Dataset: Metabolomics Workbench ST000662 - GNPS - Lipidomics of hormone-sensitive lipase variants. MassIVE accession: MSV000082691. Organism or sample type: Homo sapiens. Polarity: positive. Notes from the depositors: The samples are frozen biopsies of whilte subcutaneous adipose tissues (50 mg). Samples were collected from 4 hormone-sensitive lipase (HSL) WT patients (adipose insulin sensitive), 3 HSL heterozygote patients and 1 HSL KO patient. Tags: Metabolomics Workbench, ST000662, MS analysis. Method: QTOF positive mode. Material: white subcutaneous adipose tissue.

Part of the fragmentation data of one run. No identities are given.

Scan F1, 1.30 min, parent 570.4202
MAJOR (> 20 %): 570.421; 227.199; 511.245; 553.391; 184.073. MINOR (≤ 20 %): 146.983; 365.262; 552.347; 465.238; 133.087; 387.248; 568.536; 345.196; 553.430; 464.212; 568.490; 553.462; 524.321; 177.113; 359.291; 271.228; 535.352; 517.381; 499.351; 89.062.

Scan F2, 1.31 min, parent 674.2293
MAJOR (> 20 %): 616.175; 614.178; 674.225. MINOR (≤ 20 %): 557.163; 633.198.

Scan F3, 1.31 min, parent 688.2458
MAJOR (> 20 %): 630.192. MINOR (≤ 20 %): 628.196; 688.244; 571.180; 557.162.

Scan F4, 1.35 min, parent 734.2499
MAJOR (> 20 %): 616.177; 630.192; 674.232. MINOR (≤ 20 %): 734.254; 688.247.

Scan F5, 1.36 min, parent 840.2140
MAJOR (> 20 %): 840.218; 646.187. MINOR (≤ 20 %): 630.193; 628.185.

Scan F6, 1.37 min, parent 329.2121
MAJOR (> 20 %): 187.111; 329.211; 269.190. MINOR (≤ 20 %): 171.080; 213.126; 227.143; 199.110; 209.132; 157.065; 117.072; 311.231; 139.001; 129.069; 312.224; 143.087; 131.087; 145.066.

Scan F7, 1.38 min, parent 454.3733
MAJOR (> 20 %): 454.372; 437.346; 149.023. MINOR (≤ 20 %): 133.084; 283.167; 57.074; 141.091; 376.301; 89.061; 71.089; 243.231; 85.103; 279.176; 177.113; 239.147; 297.189; 221.139; 59.065; 419.248; 436.328; 59.052; 445.823; 419.319; 437.250; 185.187; 283.195; 437.267; 261.148.

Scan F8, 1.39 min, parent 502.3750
MAJOR (> 20 %): 502.373; 485.347; 359.205. MINOR (≤ 20 %): 291.231; 133.086; 247.204; 165.090; 121.065; 89.061; 177.112; 209.116; 361.272; 335.256; 271.153; 71.088.

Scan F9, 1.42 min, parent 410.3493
MAJOR (> 20 %): 393.322; 410.346; 149.023; 217.018; 268.168. MINOR (≤ 20 %): 267.164; 393.225; 350.171; 133.086; 195.037; 59.067; 57.074; 71.088; 199.207; 85.101; 89.065; 261.148; 279.162; 195.122; 401.799; 352.184; 286.171; 115.076; 83.087; 151.096; 239.152; 375.296; 347.321.

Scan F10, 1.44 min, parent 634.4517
MAJOR (> 20 %): 634.451; 617.426. MINOR (≤ 20 %): 617.177; 491.282; 291.233; 572.177; 630.196; 593.342; 499.157; 133.086; 616.168; 557.165; 537.448; 247.205; 177.112; 571.175; 556.158; 89.061; 561.161; 335.257; 498.148; 165.089; 121.065; 574.166; 209.116; 265.165; 147.081; 193.123.

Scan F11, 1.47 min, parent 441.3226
MAJOR (> 20 %): 441.318; 315.183. MINOR (≤ 20 %): 432.811; 291.239; 195.031; 59.064; 85.104; 383.307; 89.058; 340.212; 189.163; 165.092; 147.077; 247.204; 133.086; 116.966; 121.065; 180.977; 114.953.

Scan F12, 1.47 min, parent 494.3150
MAJOR (> 20 %): 300.289. MINOR (≤ 20 %): 494.319; 476.388; 282.280; 414.318.

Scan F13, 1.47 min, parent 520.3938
MAJOR (> 20 %): 520.391; 511.880; 503.378; 175.132; 184.076. MINOR (≤ 20 %): 233.177; 117.089; 512.373; 291.217; 59.057; 503.323; 309.224; 407.299; 204.152; 251.189; 157.123; 57.037; 59.051; 104.105; 115.077; 502.381; 461.197; 166.131; 195.036; 512.404; 503.287; 503.359; 479.165.

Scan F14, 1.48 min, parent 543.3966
MAJOR (> 20 %): 543.401. MINOR (≤ 20 %): 195.036; 59.063; 314.980; 483.173; 508.344; 283.260; 284.270; 483.312; 482.207; 217.025; 216.132; 59.074; 116.970; 483.194; 101.064.

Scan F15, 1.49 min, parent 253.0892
MAJOR (> 20 %): 195.036; 116.969; 59.064. MINOR (≤ 20 %): 253.090; 134.979; 114.951; 152.989; 88.938.

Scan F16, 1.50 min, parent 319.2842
MAJOR (> 20 %): 319.281; 151.099; 191.182; 214.957; 57.085; 57.071; 302.221; 284.200; 133.084. MINOR (≤ 20 %): 89.066; 256.214; 240.991; 71.089; 193.066; 173.128; 71.097; 148.902; 59.066; 116.062; 95.088; 116.974; 89.060; 189.161; 135.079; 85.102; 261.110; 218.128; 217.949.

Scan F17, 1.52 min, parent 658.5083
MAJOR (> 20 %): 658.510; 617.180. MINOR (≤ 20 %): 641.484; 558.168; 616.176; 459.278; 177.112; 89.060; 133.085.

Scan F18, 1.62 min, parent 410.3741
MAJOR (> 20 %): 410.374; 149.023; 59.065; 393.218. MINOR (≤ 20 %): 217.017; 375.316; 195.039; 71.087; 169.027; 167.036; 393.236; 392.319; 374.313; 115.074; 393.178; 369.166; 352.195; 293.187; 113.133; 369.183; 309.212; 170.029; 279.160; 135.080; 369.099; 70.068; 57.079.

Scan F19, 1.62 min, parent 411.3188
MAJOR (> 20 %): 217.017. MINOR (≤ 20 %): 59.064; 411.321; 149.023; 195.036; 351.224; 115.073; 393.290; 293.173; 232.984; 116.964.

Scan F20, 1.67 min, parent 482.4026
MAJOR (> 20 %): 482.404; 465.381; 341.269. MINOR (≤ 20 %): 341.299; 283.175; 133.087; 177.112; 89.062; 465.332; 57.074; 339.297; 441.300; 340.292; 221.141; 85.102; 383.318; 113.133; 195.033; 195.120.

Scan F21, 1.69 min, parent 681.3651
MAJOR (> 20 %): 681.363; 623.313; 538.223. MINOR (≤ 20 %): 453.134; 427.014; 425.144; 621.038; 664.452; 621.311; 390.173; 496.273; 59.064; 510.223; 614.184; 195.037; 435.138; 645.180; 639.178; 637.153; 603.034; 135.047; 486.948.

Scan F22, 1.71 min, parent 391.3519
MAJOR (> 20 %): 149.023; 391.350; 59.064; 195.035. MINOR (≤ 20 %): 167.033; 116.969; 197.038; 196.040; 71.088; 373.059; 279.159; 308.213; 177.086; 251.047; 59.074; 331.093; 328.265; 309.156; 117.973; 113.133; 249.179; 57.077; 121.029; 297.242; 261.140.

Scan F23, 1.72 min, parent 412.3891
MAJOR (> 20 %): 59.064; 412.389. MINOR (≤ 20 %): 395.262; 232.984; 395.312; 218.021; 87.043; 175.130; 100.114; 217.019; 293.175; 149.041; 111.120; 376.262; 59.089; 352.216; 352.285; 352.046; 311.121; 131.084.

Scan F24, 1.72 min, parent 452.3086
MAJOR (> 20 %): 258.279. MINOR (≤ 20 %): 452.305; 59.066; 58.068.

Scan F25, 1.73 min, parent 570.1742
MAJOR (> 20 %): 570.171; 511.157. MINOR (≤ 20 %): 553.432; 371.230; 376.315; 561.407; 133.086; 184.080; 89.062; 315.287; 177.111; 552.374; 529.264; 512.372; 481.101; 221.137; 353.222; 568.357; 511.274; 496.131; 271.262; 283.254; 512.271; 510.172.

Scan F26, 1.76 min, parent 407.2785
MAJOR (> 20 %): 149.023; 347.191; 195.035. MINOR (≤ 20 %): 167.035; 353.276; 57.073; 279.159; 59.062; 319.196; 71.089; 253.247; 69.074; 111.116; 85.104; 155.014; 129.129; 116.972; 121.030; 113.135; 133.085; 236.140.

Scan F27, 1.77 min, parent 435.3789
MAJOR (> 20 %): 435.377; 59.063; 399.319. MINOR (≤ 20 %): 343.188; 353.237; 352.199; 321.205; 394.258; 375.273; 195.036; 59.082; 169.024; 375.185; 84.088; 149.020; 81.075; 281.200; 237.086; 187.044; 113.000.

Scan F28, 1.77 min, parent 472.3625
MAJOR (> 20 %): 472.361; 315.178; 455.342. MINOR (≤ 20 %): 133.086; 165.089; 455.372; 455.283; 305.246; 195.037; 343.194; 121.066; 59.065; 71.088; 349.302; 454.353; 353.227; 272.262.

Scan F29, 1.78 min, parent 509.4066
MAJOR (> 20 %): 368.289. MINOR (≤ 20 %): 367.286; 492.295; 436.248; 184.072; 195.035; 59.064; 451.225; 477.342.

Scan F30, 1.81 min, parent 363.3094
MAJOR (> 20 %): 363.309; 303.217; 251.047; 281.180; 322.197. MINOR (≤ 20 %): 195.033; 89.061; 195.121; 149.024; 133.087; 116.969; 299.203; 195.138; 233.041; 57.077; 71.087; 177.112; 303.189; 151.056; 195.049; 89.075; 149.047; 321.224; 117.091; 97.105; 152.058; 149.076; 257.246.

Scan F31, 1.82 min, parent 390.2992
MAJOR (> 20 %): 390.297; 196.039; 195.036; 116.969. MINOR (≤ 20 %): 372.056; 117.972; 134.978; 330.011; 152.990; 196.141; 373.252; 355.287.

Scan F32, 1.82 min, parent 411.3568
MAJOR (> 20 %): 217.017; 411.358. MINOR (≤ 20 %): 59.064; 149.024; 319.197; 84.083; 394.232; 195.037; 376.264.

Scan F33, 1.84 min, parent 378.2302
MAJOR (> 20 %): 319.193; 378.233. MINOR (≤ 20 %): 320.200; 361.320; 257.966; 256.961; 337.219; 301.219; 294.161; 279.097; 170.991.

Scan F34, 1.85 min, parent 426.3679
MAJOR (> 20 %): 426.369; 59.064; 409.335. MINOR (≤ 20 %): 385.220; 409.278; 85.030; 408.345; 101.061; 195.038; 373.314; 323.182; 366.334; 368.315; 385.260; 320.204; 319.189; 232.989; 385.125; 368.258; 367.283; 165.091; 293.218; 409.242; 265.106; 191.106; 144.102; 384.244; 343.195.

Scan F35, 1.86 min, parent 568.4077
MAJOR (> 20 %): 510.356. MINOR (≤ 20 %): 184.074; 568.409; 492.346; 104.108.

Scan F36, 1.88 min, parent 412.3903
MAJOR (> 20 %): 412.389; 59.064; 395.314. MINOR (≤ 20 %): 217.020; 395.266; 218.024; 232.982; 335.177; 394.335; 293.007.

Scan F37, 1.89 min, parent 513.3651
MAJOR (> 20 %): 513.364. MINOR (≤ 20 %): 184.073; 495.354; 186.078; 185.077; 195.036; 104.108; 232.983; 319.195; 125.001; 510.352; 187.081; 105.111; 327.289; 511.745; 493.352; 492.343; 166.064; 433.272; 329.294; 106.114; 86.099; 330.297.

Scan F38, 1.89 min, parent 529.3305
MAJOR (> 20 %): 529.330. MINOR (≤ 20 %): 492.346; 104.109; 499.794; 445.205; 492.279; 327.287; 489.228; 162.948; 500.294; 240.100; 493.347; 86.098; 433.201; 316.949; 527.664; 510.365; 236.984; 433.273; 184.075; 309.210; 296.058; 286.945; 335.254; 357.181; 260.923; 463.212; 429.207.

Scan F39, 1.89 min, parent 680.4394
MAJOR (> 20 %): 540.321; 680.445; 540.822. MINOR (≤ 20 %): 620.190; 104.108; 510.354; 647.195; 262.084; 591.177; 663.456; 184.072; 548.305; 663.473; 532.332; 473.261; 532.363; 488.765; 203.007; 647.222; 492.276; 622.407; 619.202; 592.168; 405.187; 663.420; 622.182.

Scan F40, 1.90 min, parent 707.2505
MAJOR (> 20 %): 427.011; 707.250; 513.360; 647.195. MINOR (≤ 20 %): 511.357; 324.909; 512.358; 649.205; 604.190; 445.023; 513.224; 445.202; 232.981; 496.749; 647.172; 548.801; 510.361; 567.294; 647.270; 616.166; 591.149; 473.262; 186.076; 647.311; 104.109; 548.306; 512.382; 409.332.

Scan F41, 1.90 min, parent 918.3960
MAJOR (> 20 %): 918.400; 510.356; 638.161. MINOR (≤ 20 %): 656.176; 594.167; 616.181; 521.151; 498.150; 492.350; 648.171; 184.075.

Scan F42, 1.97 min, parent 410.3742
MAJOR (> 20 %): 410.371; 59.064; 165.091; 151.075; 177.091. MINOR (≤ 20 %): 392.326; 166.094; 178.094; 322.246; 71.088; 374.315; 57.074; 152.079; 294.214; 149.023; 308.231; 252.167; 336.260; 280.198; 85.103; 191.106; 266.182; 163.075; 179.106; 192.110; 180.109; 369.208; 164.080.

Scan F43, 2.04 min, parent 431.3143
MAJOR (> 20 %): 431.313; 237.083. MINOR (≤ 20 %): 195.036; 116.969; 413.340; 134.979; 151.076; 167.070; 413.242; 371.228.

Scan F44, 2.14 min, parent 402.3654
MAJOR (> 20 %): 402.366; 59.064; 361.223. MINOR (≤ 20 %): 283.263; 385.291; 367.324; 256.997; 208.131; 319.130; 385.266; 361.261; 361.332; 127.114; 385.206; 379.241; 385.327; 342.095; 384.329; 344.315; 367.275; 295.195; 361.187; 393.808; 195.035; 384.254; 235.056; 349.208; 343.184.

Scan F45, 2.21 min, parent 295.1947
MAJOR (> 20 %): 295.194. MINOR (≤ 20 %): 237.082; 195.036; 116.968; 101.108; 277.254; 197.085; 193.123; 56.967; 225.117; 253.147; 134.979; 236.135; 72.961; 59.063; 71.954; 119.016; 127.085; 253.169; 211.100.

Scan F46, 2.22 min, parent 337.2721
MAJOR (> 20 %): 296.199; 337.273. MINOR (≤ 20 %): 295.192; 143.153; 279.092; 314.210; 59.065; 319.262; 305.247; 277.030; 269.224; 201.050; 81.072; 295.259; 116.968; 295.149; 174.924; 147.117; 235.167; 152.046; 287.236; 245.220; 151.047; 319.302; 135.116; 121.102; 143.086; 107.086.

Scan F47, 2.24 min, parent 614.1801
MAJOR (> 20 %): 614.181. MINOR (≤ 20 %): 555.170; 573.415; 496.151; 591.427; 612.232; 605.937; 459.004; 195.036.

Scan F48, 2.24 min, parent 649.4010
MAJOR (> 20 %): 649.404. MINOR (≤ 20 %): 616.183; 319.193; 557.164; 393.232; 620.170; 631.161; 498.158; 587.169; 589.394; 608.392; 632.191; 295.193; 545.173; 589.312; 393.091; 184.072; 621.170; 605.165; 589.270; 318.195; 546.346; 455.364; 393.272; 195.036; 183.111; 617.457; 608.440.

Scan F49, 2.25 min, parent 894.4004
MAJOR (> 20 %): 894.401; 638.159. MINOR (≤ 20 %): 594.171; 656.168; 521.138; 834.452; 616.176; 636.120.

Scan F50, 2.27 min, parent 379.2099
MAJOR (> 20 %): 149.024; 379.207; 214.952; 217.019; 297.202; 143.152. MINOR (≤ 20 %): 258.964; 195.036; 361.275; 256.999; 256.967; 319.189; 236.140; 362.309; 261.149; 250.086; 84.083; 71.088; 361.242; 101.062; 154.933; 279.095; 249.074; 319.212; 55.058; 57.073; 296.167; 344.292.

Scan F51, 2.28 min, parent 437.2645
MAJOR (> 20 %): 295.194; 377.195. MINOR (≤ 20 %): 59.063; 355.219; 336.224; 313.205; 195.037; 377.060; 396.239; 256.966; 377.230; 396.271; 419.342; 355.253; 336.208; 149.025; 393.029.
